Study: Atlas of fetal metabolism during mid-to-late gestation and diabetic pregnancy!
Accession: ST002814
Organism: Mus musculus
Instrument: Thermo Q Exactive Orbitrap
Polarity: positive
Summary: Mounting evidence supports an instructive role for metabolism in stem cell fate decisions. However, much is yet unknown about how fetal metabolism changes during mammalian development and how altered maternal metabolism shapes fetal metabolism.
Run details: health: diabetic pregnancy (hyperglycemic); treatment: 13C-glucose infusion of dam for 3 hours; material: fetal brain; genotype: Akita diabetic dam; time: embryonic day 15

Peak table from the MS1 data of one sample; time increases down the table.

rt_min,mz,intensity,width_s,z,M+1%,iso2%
6.80,209.0813,1.3e4,13,-,-,-
6.86,212.1742,2.0e5,31,-,-,-
6.86,212.0840,1.8e5,32,1,26,-
6.86,120.0598,1.5e5,22,-,-,-
6.86,120.0829,1.5e5,19,-,-,-
6.86,294.1172,1.2e5,19,-,-,-
6.86,212.1252,1.1e5,19,-,-,-
6.86,271.1394,1.0e5,13,-,-,-
6.86,279.0466,1.0e5,13,-,-,-
6.86,120.0575,9.0e4,19,-,-,-
6.86,84.0448,7.5e4,22,-,-,-
6.86,302.1337,6.2e4,19,-,-,-
6.86,186.1063,5.9e4,32,-,-,-
6.86,231.0968,4.8e4,22,-,-,-
6.86,212.1169,4.8e4,19,-,-,-
6.86,260.1709,4.1e4,25,-,-,-
6.86,173.0917,4.0e4,32,-,-,-
6.86,300.1374,3.9e4,13,-,-,-
6.86,383.0851,3.8e4,16,-,-,-
6.91,360.1487,2.2e5,16,-,-,-
6.91,401.2132,1.1e5,19,-,-,-
6.91,181.0896,5.2e4,32,-,-,-
6.91,203.1020,4.1e4,13,-,-,-
6.91,240.1070,4.0e4,22,-,-,-
6.91,212.1343,4.0e4,32,-,-,-
6.91,218.1494,3.6e4,13,-,-,-
6.91,327.0070,2.3e4,29,-,-,-
6.91,193.1329,1.6e4,29,-,-,-
6.96,219.1333,2.4e5,15,-,-,-
6.96,620.1218,2.2e5,12,-,-,-
6.96,773.0743,1.9e5,9,-,-,-
6.96,745.1363,1.6e5,9,-,-,-
6.96,223.0806,1.1e5,16,-,-,-
6.96,284.0790,1.1e5,19,-,-,-
6.96,120.0537,8.4e4,19,-,-,-
6.96,328.1130,8.1e4,15,-,-,-
6.96,233.1125,6.4e4,22,-,-,-
6.96,250.1495,5.6e4,13,-,-,-
6.96,212.1112,5.3e4,29,-,-,-
6.96,198.1232,4.7e4,19,-,-,-
7.01,174.0869,2.2e5,18,-,-,-
7.01,280.0911,1.7e5,18,-,-,-
7.01,132.0247,1.5e5,9,-,-,-
7.01,385.1525,9.1e4,9,-,-,-
7.01,188.1025,8.9e4,19,-,-,-
7.01,312.1380,5.7e4,13,-,-,-
7.07,92.0609,1.7e5,18,-,-,-
7.07,446.1576,1.6e5,15,-,-,-
7.07,337.1086,4.9e4,12,-,-,-
7.12,184.0727,2.3e5,18,-,-,-
7.12,283.1092,2.2e5,15,-,-,-
7.12,126.0410,2.0e5,21,-,-,-
7.12,126.0280,1.7e5,12,-,-,-
7.12,261.6042,1.7e5,12,-,-,-
7.12,876.1054,1.5e5,12,-,-,-
7.12,98.9835,1.3e5,15,-,-,-
7.12,126.0099,1.2e5,18,-,-,-
7.12,515.2114,1.2e5,12,-,-,-
7.12,86.0604,1.1e5,56,-,-,-
7.12,273.0173,1.1e5,12,-,-,-
7.12,126.0340,1.0e5,9,-,-,-
7.12,71.0727,1.0e5,12,-,-,-
7.16,520.0852,2.4e5,17,-,-,-
7.16,643.1041,2.3e5,12,-,-,-
7.16,258.0562,2.1e5,18,-,-,-
7.16,633.1509,2.0e5,12,-,-,-
7.16,508.1381,2.0e5,15,-,-,-
7.16,90.0325,2.0e5,21,-,-,-
7.16,398.0321,1.6e5,15,-,-,-
7.21,468.1072,2.5e5,17,-,-,-
7.21,90.0775,2.1e5,23,-,-,-
7.21,90.0463,2.0e5,21,-,-,-
7.21,126.0123,1.7e5,15,-,-,-
7.21,252.0338,1.6e5,18,-,-,-
7.21,250.9918,1.6e5,18,-,-,-
7.26,340.0829,1.9e5,17,-,-,-
7.26,598.0974,1.8e5,15,-,-,-
7.26,257.0904,1.8e5,15,-,-,-
7.26,263.0344,1.6e5,21,-,-,-
7.26,301.1260,1.3e5,12,-,-,-
7.26,272.0786,8.4e4,24,-,-,-
7.31,90.0457,1.5e5,27,-,-,-
7.31,249.1550,1.5e5,32,-,-,-
7.31,279.1483,8.3e4,18,-,-,-
7.36,258.0746,2.2e5,36,-,-,-
7.36,325.1527,1.2e5,27,-,-,-
7.41,789.1270,2.3e5,21,-,-,-
7.46,73.7899,9.2e4,18,-,-,-
7.46,112.0227,8.9e4,18,-,-,-
7.51,123.0554,2.1e5,27,-,-,-
7.51,177.0386,1.1e5,15,-,-,-
7.56,129.0656,2.4e5,24,-,-,-
7.56,169.0578,2.2e5,15,-,-,-
7.56,133.0974,1.9e5,18,-,-,-
7.56,101.0711,1.9e5,30,-,-,-
7.56,189.1227,1.4e5,15,-,-,-
7.56,413.0878,9.8e4,15,-,-,-
7.61,132.1055,2.3e5,35,-,-,-
7.61,434.1421,1.5e5,12,-,-,-
7.61,270.0632,1.4e5,24,-,-,-
7.61,282.2783,1.1e5,181,-,-,-
7.61,220.0808,9.3e4,12,-,-,-
7.66,110.0714,2.3e5,18,-,-,-
7.66,358.1628,1.9e5,15,-,-,-
7.66,273.0740,1.1e5,18,-,-,-
7.71,266.1225,2.3e5,20,-,-,-
7.76,477.1597,1.4e5,18,-,-,-
7.76,361.1815,1.3e5,15,-,-,-
7.76,391.1368,1.2e5,15,-,-,-
7.76,293.0906,1.2e5,23,-,-,-
7.80,435.1262,2.4e5,20,1,32,-
7.80,148.1239,2.1e5,15,-,-,-
7.80,305.1003,1.1e5,24,-,-,-
7.80,191.1636,1.1e5,107,-,-,-
7.80,183.9642,9.2e4,21,-,-,-
7.80,441.1468,8.4e4,15,-,-,-
7.80,397.1557,7.8e4,30,-,-,-
7.80,238.0442,7.5e4,12,-,-,-
7.80,297.1470,7.1e4,27,-,-,-
7.85,367.0625,2.2e5,24,-,-,-
7.85,84.0448,1.9e5,12,-,-,-
7.85,105.0678,1.9e5,24,-,-,-
7.85,156.0415,1.2e5,18,-,-,-
7.85,80.9733,1.0e5,27,-,-,-
7.85,149.0153,1.0e5,24,-,-,-
7.85,437.1335,9.8e4,15,-,-,-
7.85,654.2040,9.5e4,21,-,-,-
7.85,150.0178,9.2e4,27,-,-,-
7.85,148.0850,9.2e4,27,-,-,-
7.85,150.0463,8.8e4,18,-,-,-
7.85,149.0432,8.0e4,24,-,-,-
7.85,71.0722,5.7e4,21,-,-,-
7.85,87.0230,4.9e4,15,-,-,-
7.90,287.1357,2.5e5,18,-,-,-
7.90,339.1068,1.7e5,21,-,-,-
7.90,198.0520,1.4e5,17,-,-,-
7.90,86.0961,1.3e5,27,-,-,-
7.90,184.2816,1.2e5,18,-,-,-
7.90,91.7836,8.7e4,18,-,-,-
7.90,433.3296,8.2e4,52,-,-,-
7.90,128.0704,6.3e4,21,-,-,-
7.90,104.1064,5.1e4,27,-,-,-
7.95,367.0571,2.0e5,18,-,-,-
7.95,149.0573,1.4e5,21,-,-,-
7.95,104.0562,1.4e5,24,-,-,-
7.95,149.1123,9.4e4,15,-,-,-
7.95,425.0423,8.5e4,18,-,-,-
7.95,85.0481,5.9e4,30,-,-,-
7.95,146.1650,5.5e4,27,-,-,-
8.00,184.1133,2.0e5,15,-,-,-
8.00,184.0270,1.7e5,27,-,-,-
8.00,353.1072,1.1e5,27,-,-,-
8.00,421.1100,9.6e4,24,-,-,-
8.05,339.1415,2.4e5,30,-,-,-
8.05,184.0013,1.9e5,21,-,-,-
8.05,336.1393,1.7e5,21,-,-,-
8.05,164.0913,9.9e4,18,-,-,-
8.10,116.0343,1.6e5,18,-,-,-
8.10,428.1778,1.4e5,18,-,-,-
8.10,222.0285,1.3e5,30,-,-,-
8.10,264.0468,1.1e5,49,-,-,-
8.10,306.0921,1.1e5,25,-,-,-
8.10,301.1260,1.1e5,12,-,-,-
8.10,359.1202,1.0e5,12,-,-,-
8.10,134.0855,8.6e4,15,-,-,-
8.10,134.0607,6.9e4,9,-,-,-
8.10,156.0967,4.3e4,28,-,-,-
8.15,144.0652,2.1e5,28,-,-,-
8.15,88.0397,1.5e5,22,-,-,-
8.15,279.1177,1.3e5,19,-,-,-
8.15,246.0788,1.3e5,22,-,-,-
8.15,137.0545,1.1e5,22,-,-,-
8.15,212.0605,1.1e5,15,-,-,-
8.15,198.0841,1.0e5,15,-,-,-
8.15,263.0488,7.3e4,40,-,-,-
8.15,384.1134,7.1e4,15,-,-,-
8.15,177.0520,5.0e4,12,-,-,-
8.15,485.1278,4.5e4,12,-,-,-
8.15,373.1627,3.5e4,16,-,-,-
8.20,378.0690,1.6e5,19,-,-,-
8.20,511.0949,1.6e5,16,-,-,-
8.20,302.0625,1.4e5,19,-,-,-
8.20,102.1279,7.7e4,16,-,-,-
8.20,275.0517,6.9e4,19,-,-,-
8.20,230.1394,6.7e4,146,-,-,-
8.20,156.1276,6.5e4,34,-,-,-
8.20,238.0916,6.3e4,16,-,-,-
8.20,177.0998,6.1e4,19,-,-,-
8.20,271.1031,4.9e4,12,-,-,-
8.20,270.0997,4.3e4,16,-,-,-
8.20,330.0717,4.3e4,12,-,-,-
8.20,284.0520,3.8e4,16,-,-,-
8.20,141.0504,2.1e4,16,-,-,-
8.26,176.0303,2.1e5,19,-,-,-
8.26,195.0027,1.3e5,16,-,-,-
8.26,306.0572,7.8e4,16,-,-,-
8.26,125.0709,4.7e4,174,-,-,-
8.26,329.1477,4.3e4,12,-,-,-
8.26,308.0633,3.9e4,13,-,-,-
8.26,193.0573,3.2e4,13,-,-,-
8.26,345.1397,2.6e4,13,-,-,-
8.31,282.1175,1.8e5,19,-,-,-
8.31,356.0858,1.8e5,19,1,15,-
8.31,190.0469,1.7e5,19,-,-,-
8.31,431.0713,1.4e5,16,-,-,-
8.31,360.1489,1.0e5,28,1,28,-
8.31,112.0506,8.4e4,19,-,-,-
8.31,164.0550,5.6e4,22,-,-,-
8.31,250.0919,4.2e4,22,-,-,-
8.31,365.1045,2.4e4,28,-,-,-
8.31,101.0712,2.3e4,97,-,-,-
8.31,349.1166,2.3e4,69,-,-,-
8.31,316.1324,2.0e4,13,-,-,-
8.31,317.0638,1.9e4,19,-,-,-
8.36,310.1120,1.4e5,22,1,25,-
8.36,205.0813,1.1e5,22,-,-,-
8.36,384.0553,9.2e4,16,-,-,-
8.36,172.0715,5.8e4,22,-,-,-
8.36,700.1472,4.9e4,13,-,-,-
8.36,406.0373,4.0e4,13,-,-,-
8.36,359.0953,3.5e4,16,-,-,-
8.36,300.0375,2.4e4,16,-,-,-
8.36,190.0704,2.2e4,19,-,-,-
8.42,234.0243,2.0e5,19,-,-,-
8.42,212.1048,1.2e5,34,-,-,-
8.42,342.0685,1.1e5,22,-,-,-
8.42,445.0596,9.4e4,13,-,-,-
8.42,340.0267,9.1e4,22,-,-,-
8.42,630.0696,8.4e4,19,-,-,-
8.42,260.0525,7.3e4,19,-,-,-
8.42,322.0361,6.5e4,22,-,-,-
8.42,159.1123,6.4e4,50,-,-,-
8.42,536.0778,6.2e4,16,-,-,-
8.42,332.1553,3.7e4,16,-,-,-
8.42,508.1074,3.3e4,16,-,-,-
8.42,192.0495,3.3e4,66,-,-,-
8.42,212.1361,3.1e4,19,-,-,-
8.42,519.1254,2.8e4,13,-,-,-
8.42,280.1020,2.7e4,22,-,-,-
8.42,470.1424,2.5e4,22,-,-,-
8.42,423.1816,2.4e4,102,-,-,-
8.42,288.1178,2.4e4,22,-,-,-
8.42,249.9983,2.2e4,13,-,-,-
8.42,319.1239,2.2e4,16,-,-,-
8.42,189.1130,2.1e4,115,-,-,-
8.42,212.0709,2.0e4,19,-,-,-
8.47,819.1222,1.8e5,16,1,30,-
8.47,639.0704,1.7e5,16,-,-,-
8.47,290.0193,1.6e5,16,-,-,-
8.47,213.0396,1.4e5,19,-,-,-
8.47,213.0938,1.0e5,94,-,-,-
8.47,180.0863,8.1e4,25,-,-,-
8.47,216.0137,6.7e4,19,-,-,-
8.47,248.0756,6.2e4,19,-,-,-
8.47,255.0636,5.8e4,22,-,-,-
8.47,315.1052,4.5e4,16,-,-,-
8.47,195.0160,3.8e4,19,-,-,-
8.47,442.1842,3.5e4,16,-,-,-
8.47,380.1903,2.9e4,220,-,-,-
8.47,614.1071,2.8e4,13,-,-,-
8.47,347.1661,2.4e4,22,-,-,-
8.47,292.1016,2.3e4,13,-,-,-
8.47,367.1115,2.1e4,16,-,-,-
8.47,165.1131,2.1e4,102,-,-,-
8.47,210.0603,2.0e4,13,-,-,-
8.47,343.1222,2.0e4,19,-,-,-
8.47,298.0758,1.7e4,19,-,-,-
8.47,171.0997,1.4e4,28,-,-,-
8.52,146.0267,1.9e5,25,1,13,23
8.52,615.1525,1.4e5,19,1,31,-
8.52,212.1241,1.3e5,32,-,-,-
8.52,252.1435,6.8e4,607,-,-,-
8.52,450.0172,6.3e4,19,-,-,-
8.52,375.0429,5.1e4,16,-,-,-
8.52,422.0345,4.9e4,16,-,-,-
8.52,383.2163,4.7e4,223,-,-,-
8.52,138.0547,4.4e4,22,-,-,-
8.52,318.1287,3.6e4,63,-,-,-
8.52,168.0652,2.4e4,31,-,-,-
8.52,295.0952,2.4e4,16,-,-,-
8.52,168.0686,2.3e4,172,-,-,-
8.52,272.0869,2.1e4,16,-,-,-
8.52,193.0318,2.0e4,16,-,-,-
8.52,166.0971,1.6e4,128,-,-,-
8.52,308.0994,1.5e4,19,-,-,-
8.57,190.1070,1.9e5,397,-,-,-
8.57,749.1054,1.6e5,16,1,26,-
8.57,262.1025,1.1e5,28,1,16,-
8.57,491.0309,8.4e4,19,1,22,-
8.57,348.0690,7.7e4,60,-,-,-
8.57,235.0918,6.6e4,28,-,-,-
8.57,639.1223,5.8e4,19,-,-,-
8.57,212.0782,5.1e4,38,-,-,-
8.57,214.0139,3.9e4,38,-,-,-
8.57,561.1953,2.9e4,22,-,-,-
8.57,191.9627,2.6e4,19,-,-,-
8.57,466.0607,2.4e4,13,-,-,-
8.57,262.0681,2.0e4,16,-,-,-
8.57,143.0393,1.6e4,25,-,-,-
8.62,241.0481,2.3e5,22,1,6,-
8.62,494.0799,1.6e5,13,-,-,-
8.62,142.0700,1.0e5,19,-,-,-
8.62,635.0984,8.2e4,13,-,-,-
8.62,890.1241,7.3e4,13,-,-,-
8.62,469.1045,6.0e4,19,-,-,-
8.62,401.1487,5.1e4,22,-,-,-
8.62,175.0822,3.8e4,22,-,-,-
8.62,422.2232,3.4e4,22,-,-,-
8.62,382.1331,3.1e4,19,-,-,-
8.62,278.0977,1.4e4,22,-,-,-
8.68,142.0072,1.6e5,28,-,-,-
8.68,220.0031,1.4e5,29,-,-,-
8.68,142.0319,1.4e5,22,-,-,-
8.68,710.0728,1.1e5,19,1,18,-
8.68,142.0462,1.1e5,13,-,-,-
8.68,156.0244,9.0e4,9,-,-,-
8.68,184.1362,8.4e4,19,-,-,-
8.68,143.0233,8.3e4,22,-,-,-
8.68,156.0695,5.5e4,19,-,-,-
8.68,851.0908,5.4e4,16,-,-,-
8.68,323.1802,5.4e4,19,-,-,-
8.68,156.0547,5.1e4,50,-,-,-
8.68,142.0027,4.9e4,19,-,-,-
8.68,156.0830,4.5e4,44,-,-,-
8.68,382.0665,2.8e4,16,-,-,-
8.68,312.1746,2.7e4,16,-,-,-
8.68,282.9201,2.5e4,16,-,-,-
8.68,523.0857,2.2e4,13,-,-,-
8.68,169.1331,1.8e4,124,-,-,-
8.68,100.0759,1.8e4,41,-,-,-
8.68,217.0814,1.7e4,115,-,-,-
8.68,335.1024,1.5e4,16,-,-,-
8.73,706.1008,2.3e5,16,1,15,-
8.73,466.0192,9.0e4,16,-,-,-
8.73,847.1194,8.8e4,13,-,-,-
8.73,319.1602,8.2e4,16,-,-,-
8.73,315.1848,7.6e4,19,-,-,-
8.73,310.1680,6.7e4,19,-,-,-
8.73,728.0824,5.1e4,13,-,-,-
8.73,494.1315,4.9e4,19,-,-,-
8.73,212.1382,3.7e4,25,-,-,-
8.73,146.1647,3.5e4,13,-,-,-
8.73,261.1197,2.9e4,53,-,-,-
8.73,385.0579,2.4e4,28,-,-,-
8.73,271.1043,2.3e4,31,-,-,-
8.73,205.0219,2.3e4,19,-,-,-
8.73,245.0890,2.3e4,22,-,-,-
8.73,335.0628,2.3e4,13,-,-,-
8.73,291.1542,2.2e4,19,-,-,-
8.73,262.0257,1.6e4,13,-,-,-
8.73,120.9660,1.5e4,25,-,-,-
8.78,276.1546,2.1e5,16,-,-,-
8.78,142.0444,2.1e5,22,-,-,-
8.78,142.0717,2.1e5,19,-,-,-
8.78,305.0264,2.0e5,25,-,-,-
8.78,142.0215,1.4e5,16,-,-,-
8.78,349.0533,1.3e5,22,1,14,-
8.78,446.0452,1.3e5,19,-,-,-
8.78,142.0091,1.1e5,16,-,-,-
8.78,343.0111,9.8e4,19,-,-,-
8.78,212.0638,8.9e4,29,-,-,-
8.78,157.0736,8.6e4,59,-,-,-
8.78,156.1289,7.6e4,25,-,-,-
8.78,587.0657,7.6e4,16,-,-,-
8.78,221.0763,7.5e4,28,-,-,-
8.78,250.0502,6.8e4,31,-,-,-
8.78,156.0567,5.0e4,19,-,-,-
8.78,142.0338,5.0e4,25,-,-,-
8.78,607.0383,4.3e4,13,-,-,-
8.78,304.1605,3.9e4,19,-,-,-
8.78,490.0720,3.3e4,19,-,-,-
8.78,246.0484,2.9e4,19,-,-,-
8.78,290.1448,2.8e4,16,-,-,-
8.78,431.0900,2.7e4,19,-,-,-
8.78,137.0455,2.4e4,19,-,-,-
8.78,283.1726,2.0e4,19,-,-,-
8.78,312.1308,1.8e4,16,-,-,-
8.78,220.9990,1.7e4,13,-,-,-
8.78,279.1005,1.3e4,19,-,-,-
8.83,141.9794,7.1e4,38,-,-,-
8.83,205.0345,5.2e4,31,-,-,-
8.83,188.1753,5.0e4,130,-,-,-
8.83,327.0074,4.0e4,47,-,-,-
8.83,233.1490,3.9e4,16,-,-,-
8.83,156.0833,3.7e4,28,-,-,-
8.83,146.9800,3.6e4,223,-,-,-
8.83,179.9819,3.2e4,28,-,-,-
8.83,232.1398,3.1e4,13,-,-,-
8.83,219.1334,2.9e4,13,-,-,-
8.83,409.1207,2.9e4,13,-,-,-
8.83,519.1773,2.8e4,41,-,-,-
8.83,305.1080,2.8e4,22,-,-,-
8.83,247.1396,2.5e4,16,-,-,-
8.83,277.0953,2.4e4,41,-,-,-
8.83,209.0589,1.5e4,34,-,-,-
8.83,152.1278,1.4e4,19,-,-,-
8.89,335.0726,1.3e5,22,-,-,-
8.89,522.0398,3.4e4,12,-,-,-
8.89,476.0914,2.4e4,13,-,-,-
8.89,380.1569,2.3e4,28,-,-,-
